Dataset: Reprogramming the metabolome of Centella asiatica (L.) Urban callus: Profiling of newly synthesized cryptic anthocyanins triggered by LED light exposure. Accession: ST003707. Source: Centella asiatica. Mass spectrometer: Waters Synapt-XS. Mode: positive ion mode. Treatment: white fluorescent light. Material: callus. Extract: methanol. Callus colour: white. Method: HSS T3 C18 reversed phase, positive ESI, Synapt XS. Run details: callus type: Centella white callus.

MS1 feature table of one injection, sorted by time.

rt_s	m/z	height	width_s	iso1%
888	518.359	2.7e2	3	50
888	301.092	2.5e2	6	-
888	206.157	2.4e2	2	-
889	207.141	2.6e2	15	-
890	280.123	2.4e2	3	-
890	359.267	8.3e2	11	-
891	319.248	2.6e2	6	-
892	280.116	2.8e2	4	-
892	295.248	4.4e2	3	-
892	363.245	2.5e2	2	-
892	297.264	2.7e2	9	-
892	217.121	2.4e2	7	-
892	359.268	8.9e2	10	-
893	262.162	3.0e2	3	-
893	199.196	2.9e2	6	-
893	522.398	2.7e2	3	48
893	281.269	2.6e2	2	-
893	277.201	4.8e2	3	-
893	262.166	4.0e2	2	-
893	365.138	2.5e2	4	-
893	575.542	2.5e2	7	-
894	166.111	5.5e2	32	-
894	224.147	3.2e2	13	-
894	280.120	2.7e2	3	-
895	313.258	7.0e2	3	21
895	355.312	2.6e2	8	-
895	248.188	7.9e2	24	-
895	199.193	2.4e2	3	-
896	539.362	4.6e2	2	41
896	342.128	3.9e2	12	-
896	174.141	3.8e2	3	-
896	230.158	3.4e2	6	-
897	242.300	3.0e2	2	-
897	199.197	2.9e2	4	-
898	226.118	2.7e2	1	-
898	230.156	3.4e2	2	-
898	224.146	2.4e2	8	-
899	382.322	7.2e2	2	-
899	242.300	3.3e2	2	-
901	404.368	3.5e2	1	-
